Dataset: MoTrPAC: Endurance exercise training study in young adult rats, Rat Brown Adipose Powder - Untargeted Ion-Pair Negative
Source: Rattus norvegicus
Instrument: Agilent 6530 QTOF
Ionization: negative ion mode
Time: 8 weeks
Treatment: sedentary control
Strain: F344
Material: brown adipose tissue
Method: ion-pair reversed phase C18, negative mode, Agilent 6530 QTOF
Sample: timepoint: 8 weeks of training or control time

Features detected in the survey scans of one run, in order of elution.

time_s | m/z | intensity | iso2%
311 | 525.004 | 3.6e3 | -
311 | 526.009 | 2.6e3 | -
312 | 463.020 | 3.4e3 | -
312 | 483.890 | 2.5e3 | -
313 | 447.062 | 5.4e3 | -
313 | 499.979 | 2.1e3 | -
314 | 340.995 | 3.4e3 | -
314 | 274.104 | 2.5e3 | -
314 | 494.936 | 2.3e3 | -
315 | 415.980 | 3.2e3 | -
315 | 227.920 | 2.9e3 | -
315 | 598.958 | 2.3e3 | -
316 | 573.964 | 2.3e3 | -
317 | 623.883 | 2.1e3 | -
318 | 593.951 | 2.6e3 | -
318 | 235.978 | 2.4e3 | -
318 | 530.923 | 2.2e3 | -
318 | 580.984 | 2.2e3 | -
319 | 189.957 | 7.3e3 | -
319 | 447.922 | 6.0e3 | -
319 | 367.915 | 5.0e3 | -
319 | 560.992 | 3.2e3 | -
319 | 400.978 | 2.8e3 | -
319 | 334.977 | 2.5e3 | -
319 | 574.951 | 2.4e3 | -
319 | 579.970 | 2.4e3 | -
319 | 558.985 | 2.3e3 | -
319 | 517.966 | 2.1e3 | -
320 | 365.919 | 9.7e3 | -
320 | 467.035 | 9.4e3 | -
320 | 236.972 | 7.3e3 | -
320 | 544.980 | 7.0e3 | -
320 | 543.021 | 5.0e3 | -
320 | 891.113 | 4.2e3 | -
320 | 410.939 | 3.7e3 | -
320 | 498.983 | 3.3e3 | -
320 | 549.037 | 2.5e3 | -
320 | 625.024 | 2.3e3 | -
321 | 267.935 | 8.7e3 | -
321 | 557.984 | 3.7e3 | -
321 | 289.883 | 3.7e3 | -
321 | 413.983 | 3.0e3 | -
321 | 566.961 | 2.4e3 | -
321 | 480.881 | 2.3e3 | -
322 | 429.949 | 5.7e3 | -
322 | 679.194 | 5.6e3 | -
322 | 455.994 | 3.1e3 | -
322 | 416.979 | 3.0e3 | -
322 | 407.907 | 2.9e3 | -
322 | 484.905 | 2.4e3 | -
323 | 299.006 | 8.0e3 | -
323 | 510.935 | 2.3e3 | -
324 | 415.063 | 5.6e3 | -
324 | 497.982 | 2.9e3 | -
324 | 207.967 | 2.8e3 | -
324 | 445.990 | 2.6e3 | -
324 | 409.961 | 2.4e3 | -
324 | 494.939 | 2.2e3 | -
325 | 432.982 | 4.3e3 | -
325 | 462.925 | 2.9e3 | -
326 | 445.916 | 2.3e3 | -
326 | 527.913 | 2.2e3 | -
327 | 250.974 | 4.0e3 | -
328 | 241.012 | 6.3e3 | -
328 | 247.964 | 4.6e3 | -
328 | 293.017 | 4.2e3 | -
328 | 293.046 | 2.6e3 | -
328 | 329.967 | 2.2e3 | -
328 | 207.947 | 2.2e3 | -
328 | 490.962 | 2.1e3 | -
329 | 135.030 | 8.3e3 | -
330 | 423.930 | 2.2e3 | -
331 | 331.981 | 3.5e3 | -
331 | 586.935 | 2.4e3 | -
332 | 456.995 | 2.4e3 | -
333 | 504.935 | 3.7e3 | -
334 | 371.007 | 7.6e3 | -
334 | 385.971 | 5.0e3 | -
334 | 422.932 | 4.7e3 | -
334 | 437.044 | 4.3e3 | -
334 | 412.955 | 4.2e3 | -
334 | 410.957 | 3.8e3 | -
334 | 543.959 | 2.8e3 | -
334 | 549.974 | 2.7e3 | -
334 | 355.960 | 2.6e3 | -
334 | 405.976 | 2.3e3 | -
334 | 320.900 | 2.2e3 | -
335 | 843.110 | 9.0e3 | -
335 | 445.992 | 7.7e3 | -
335 | 599.994 | 7.5e3 | -
335 | 467.973 | 5.3e3 | -
335 | 390.975 | 5.0e3 | -
335 | 403.980 | 4.6e3 | -
335 | 453.009 | 4.4e3 | -
335 | 386.979 | 4.1e3 | -
335 | 621.977 | 4.0e3 | -
335 | 645.052 | 4.0e3 | -
335 | 603.003 | 3.6e3 | -
335 | 865.091 | 3.2e3 | -
335 | 668.984 | 2.8e3 | -
335 | 560.177 | 2.4e3 | -
335 | 470.981 | 2.4e3 | -
335 | 503.942 | 2.3e3 | -
335 | 651.068 | 2.2e3 | -
336 | 473.001 | 9.2e3 | -
336 | 442.073 | 4.5e3 | -
336 | 258.980 | 4.2e3 | -
336 | 362.291 | 3.8e3 | -
336 | 494.983 | 3.6e3 | -
336 | 421.942 | 2.1e3 | -
337 | 214.989 | 6.8e3 | -
337 | 318.998 | 5.8e3 | -
337 | 433.177 | 3.9e3 | -
337 | 103.920 | 3.6e3 | -
337 | 391.166 | 2.3e3 | -
337 | 434.948 | 2.2e3 | -
338 | 251.974 | 5.8e3 | -
338 | 485.032 | 3.6e3 | -
338 | 201.958 | 2.9e3 | -
338 | 363.921 | 2.9e3 | -
339 | 232.976 | 6.8e3 | -
339 | 118.925 | 4.8e3 | -
339 | 263.994 | 3.9e3 | -
340 | 479.913 | 3.4e3 | -
341 | 303.952 | 8.6e3 | -
341 | 288.950 | 4.3e3 | -
341 | 330.998 | 3.8e3 | -
341 | 370.953 | 3.0e3 | -
341 | 342.924 | 2.8e3 | -
341 | 202.928 | 2.8e3 | -
341 | 424.928 | 2.6e3 | -
341 | 324.093 | 2.2e3 | -
341 | 368.952 | 2.1e3 | -
341 | 561.920 | 2.1e3 | -
342 | 417.948 | 7.5e3 | -
342 | 363.973 | 7.4e3 | -
342 | 449.974 | 6.5e3 | -
342 | 481.951 | 6.0e3 | -
342 | 436.956 | 4.1e3 | -
342 | 399.939 | 4.0e3 | -
342 | 146.045 | 3.8e3 | -
342 | 270.978 | 3.8e3 | -
342 | 352.980 | 3.5e3 | -
342 | 133.924 | 2.9e3 | -
342 | 308.989 | 2.8e3 | -
342 | 323.959 | 2.6e3 | -
342 | 384.973 | 2.6e3 | -
342 | 255.011 | 2.3e3 | -
343 | 99.009 | 9.2e3 | -
343 | 380.029 | 9.2e3 | -
343 | 112.988 | 7.2e3 | -
343 | 595.942 | 5.1e3 | 32
343 | 100.934 | 5.0e3 | -
343 | 349.012 | 4.9e3 | -
343 | 445.978 | 4.6e3 | -
343 | 593.030 | 4.6e3 | -
343 | 525.044 | 4.2e3 | -
343 | 369.008 | 3.9e3 | -
343 | 317.968 | 3.5e3 | -
343 | 111.009 | 3.4e3 | -
343 | 669.016 | 3.4e3 | -
343 | 593.949 | 3.2e3 | -
343 | 521.960 | 3.2e3 | -
343 | 597.033 | 3.1e3 | -
343 | 181.012 | 3.0e3 | -
343 | 145.014 | 2.9e3 | -
343 | 427.962 | 2.6e3 | -
343 | 479.951 | 2.6e3 | -
343 | 626.964 | 2.5e3 | -
343 | 451.010 | 2.5e3 | -
343 | 466.050 | 2.5e3 | -
343 | 286.950 | 2.4e3 | -
343 | 175.024 | 2.3e3 | -
343 | 107.036 | 2.3e3 | -
343 | 57.035 | 2.3e3 | -
343 | 578.025 | 2.2e3 | -
344 | 589.105 | 7.7e3 | 46
344 | 399.028 | 7.1e3 | -
344 | 689.018 | 5.3e3 | -
344 | 521.046 | 4.9e3 | -
344 | 366.015 | 3.8e3 | -
344 | 397.033 | 3.3e3 | -
344 | 509.032 | 3.0e3 | -
344 | 516.003 | 2.3e3 | -
344 | 481.028 | 2.2e3 | -
344 | 591.965 | 2.2e3 | -
344 | 462.031 | 2.2e3 | -
344 | 226.993 | 2.1e3 | -
345 | 302.066 | 8.5e3 | -
345 | 475.010 | 6.9e3 | -
345 | 312.095 | 4.4e3 | -
345 | 464.032 | 3.9e3 | -
345 | 554.984 | 3.9e3 | -
345 | 359.011 | 2.9e3 | -
345 | 668.099 | 2.8e3 | -
345 | 413.002 | 2.7e3 | -
345 | 509.965 | 2.5e3 | -
345 | 483.951 | 2.1e3 | -
346 | 115.921 | 6.2e3 | -
346 | 434.990 | 4.0e3 | -
346 | 563.034 | 2.2e3 | -
346 | 415.980 | 2.2e3 | -
346 | 530.932 | 2.1e3 | -
347 | 471.105 | 2.4e3 | -
348 | 340.997 | 2.1e3 | -
350 | 292.992 | 3.0e3 | -
351 | 236.972 | 4.1e3 | -
351 | 171.945 | 2.4e3 | -
351 | 209.964 | 2.3e3 | -
352 | 119.036 | 3.7e3 | -
352 | 211.959 | 2.9e3 | -
353 | 367.918 | 2.6e3 | -
354 | 308.100 | 8.6e3 | -
354 | 102.976 | 6.7e3 | -
354 | 500.128 | 2.4e3 | -
354 | 321.963 | 2.2e3 | -
354 | 591.178 | 2.1e3 | -
355 | 344.970 | 7.9e3 | -
355 | 228.947 | 3.6e3 | -
355 | 290.946 | 3.0e3 | -
355 | 437.072 | 2.9e3 | -
355 | 327.048 | 2.4e3 | -
356 | 447.960 | 1.0e4 | -
356 | 419.966 | 4.2e3 | -
356 | 406.077 | 4.1e3 | -
356 | 196.896 | 3.8e3 | -
356 | 383.048 | 3.4e3 | -
356 | 401.059 | 3.3e3 | -
356 | 419.070 | 2.5e3 | -
356 | 185.014 | 2.1e3 | -
357 | 316.036 | 9.7e3 | -
357 | 163.026 | 9.3e3 | -
357 | 87.010 | 8.3e3 | -
357 | 680.045 | 7.1e3 | -
357 | 759.726 | 6.4e3 | -
357 | 857.702 | 5.7e3 | -
357 | 396.002 | 3.3e3 | -
357 | 57.036 | 2.8e3 | -
357 | 448.817 | 2.8e3 | -
357 | 307.008 | 2.8e3 | -
357 | 546.795 | 2.6e3 | -
357 | 641.770 | 2.4e3 | -
358 | 488.878 | 1.1e4 | -
358 | 446.821 | 8.3e3 | -
358 | 428.849 | 6.9e3 | -
358 | 101.025 | 5.1e3 | -
358 | 510.860 | 4.1e3 | -
358 | 642.775 | 4.0e3 | -
358 | 103.005 | 3.4e3 | -
358 | 289.000 | 3.2e3 | -
358 | 276.863 | 2.8e3 | -
358 | 635.774 | 2.2e3 | -
359 | 618.162 | 7.7e3 | -
359 | 842.738 | 7.3e3 | -
359 | 762.733 | 4.3e3 | -
359 | 728.795 | 4.2e3 | -
359 | 836.098 | 3.5e3 | -
359 | 346.297 | 3.1e3 | -
359 | 196.953 | 2.4e3 | -
359 | 330.874 | 2.1e3 | -
360 | 198.919 | 5.6e3 | -
360 | 320.829 | 4.1e3 | -
361 | 324.832 | 2.8e3 | -
362 | 744.760 | 9.8e3 | -
362 | 630.818 | 8.9e3 | -
362 | 290.089 | 4.1e3 | -
362 | 388.065 | 3.2e3 | -
362 | 882.692 | 2.5e3 | -
363 | 456.011 | 9.4e3 | 66
363 | 652.799 | 6.8e3 | -
363 | 434.864 | 6.6e3 | -
363 | 646.783 | 6.3e3 | -
363 | 864.719 | 6.1e3 | -
363 | 750.778 | 5.8e3 | -
363 | 99.926 | 4.3e3 | -
363 | 766.742 | 3.8e3 | -
363 | 336.887 | 3.6e3 | -
363 | 848.753 | 3.4e3 | -
363 | 962.695 | 3.1e3 | -
363 | 611.146 | 2.8e3 | -
363 | 984.677 | 2.2e3 | -
364 | 132.900 | 9.8e3 | -
364 | 137.892 | 7.7e3 | -
364 | 548.807 | 3.2e3 | -
364 | 554.822 | 3.1e3 | -
364 | 668.765 | 2.2e3 | -
365 | 450.830 | 3.2e3 | -
366 | 155.865 | 3.7e3 | -
367 | 403.945 | 2.8e3 | -
367 | 272.794 | 2.1e3 | -
369 | 472.006 | 2.2e3 | 66
370 | 72.943 | 9.3e3 | -
371 | 436.943 | 6.1e3 | 61
371 | 153.869 | 4.8e3 | -
372 | 270.797 | 3.0e3 | -
374 | 476.958 | 4.0e3 | -
374 | 736.987 | 3.4e3 | -
374 | 780.951 | 2.3e3 | -
376 | 592.976 | 3.5e3 | 46
377 | 817.030 | 9.4e3 | 17
377 | 525.072 | 4.8e3 | -
377 | 598.993 | 4.6e3 | 38
377 | 1077.060 | 4.4e3 | -
377 | 899.039 | 4.2e3 | -
377 | 1175.034 | 4.0e3 | -
377 | 1181.052 | 3.8e3 | -
377 | 359.949 | 3.1e3 | -
377 | 1099.041 | 3.0e3 | -
377 | 752.952 | 2.5e3 | -
377 | 839.015 | 2.4e3 | -
377 | 874.986 | 2.2e3 | -
378 | 921.022 | 1.0e4 | 21
378 | 217.003 | 1.0e4 | -
378 | 316.981 | 1.0e4 | -
378 | 378.981 | 9.7e3 | -
378 | 78.960 | 8.5e3 | -
378 | 341.025 | 8.0e3 | -
378 | 199.001 | 6.7e3 | -
378 | 660.992 | 5.8e3 | -
378 | 936.987 | 5.5e3 | 18
378 | 654.977 | 5.5e3 | -
378 | 915.006 | 4.9e3 | -
378 | 59.014 | 4.7e3 | -
378 | 943.005 | 4.5e3 | -
378 | 281.004 | 4.4e3 | -
378 | 236.948 | 4.4e3 | -
378 | 758.969 | 4.1e3 | -
378 | 557.001 | 4.1e3 | -
378 | 160.962 | 3.8e3 | -
378 | 318.978 | 3.8e3 | -
378 | 1197.017 | 3.6e3 | -
378 | 220.984 | 3.2e3 | -
378 | 1034.963 | 2.9e3 | -
378 | 1040.981 | 2.7e3 | -
378 | 1019.000 | 2.6e3 | -
378 | 1105.057 | 2.6e3 | -
378 | 299.006 | 2.6e3 | -
378 | 954.958 | 2.6e3 | -
378 | 774.935 | 2.5e3 | -
378 | 138.981 | 2.2e3 | -
378 | 712.934 | 2.1e3 | -
380 | 247.013 | 5.7e3 | -
381 | 308.038 | 3.4e3 | -
384 | 647.031 | 2.1e3 | -
386 | 128.035 | 1.1e4 | -
387 | 313.051 | 1.0e4 | -
387 | 325.008 | 5.0e3 | -
387 | 406.317 | 4.1e3 | -
387 | 477.033 | 3.9e3 | -
387 | 370.223 | 2.2e3 | -
387 | 204.048 | 2.1e3 | -
388 | 277.024 | 1.1e4 | -
388 | 389.038 | 8.7e3 | -
388 | 346.990 | 6.5e3 | -
388 | 531.062 | 4.8e3 | -
388 | 425.066 | 4.5e3 | -
388 | 437.021 | 3.4e3 | -
388 | 395.054 | 3.2e3 | -
388 | 240.049 | 2.9e3 | -
388 | 283.040 | 2.5e3 | -
388 | 589.046 | 2.2e3 | -
389 | 359.027 | 8.9e3 | -
389 | 236.971 | 8.6e3 | -
389 | 314.980 | 6.3e3 | -
389 | 426.994 | 5.3e3 | -
389 | 320.996 | 4.4e3 | -
389 | 471.040 | 4.0e3 | -
389 | 501.051 | 3.9e3 | -
389 | 448.977 | 3.9e3 | -
389 | 441.029 | 3.4e3 | -
389 | 539.005 | 3.4e3 | -
389 | 450.977 | 3.1e3 | -
389 | 186.992 | 2.9e3 | -
389 | 433.011 | 2.8e3 | -
389 | 365.042 | 2.6e3 | -
389 | 454.992 | 2.1e3 | -
390 | 411.020 | 6.4e3 | -
390 | 453.006 | 4.8e3 | -
390 | 336.962 | 4.7e3 | -
390 | 428.995 | 3.8e3 | -
390 | 208.983 | 3.7e3 | -
390 | 444.961 | 3.5e3 | -
390 | 335.033 | 3.4e3 | -
390 | 401.013 | 3.1e3 | -
390 | 111.020 | 3.1e3 | -
390 | 354.935 | 2.8e3 | -
390 | 404.999 | 2.7e3 | -
390 | 292.934 | 2.4e3 | -
390 | 466.947 | 2.4e3 | -
391 | 204.965 | 8.8e3 | -
391 | 171.027 | 8.4e3 | -
391 | 287.052 | 4.8e3 | -
391 | 318.976 | 4.4e3 | -
391 | 368.971 | 4.4e3 | -
391 | 146.983 | 4.3e3 | -
391 | 453.035 | 4.1e3 | -
391 | 264.903 | 3.2e3 | -
391 | 206.961 | 3.2e3 | -
391 | 362.953 | 3.1e3 | -
391 | 434.938 | 2.6e3 | -
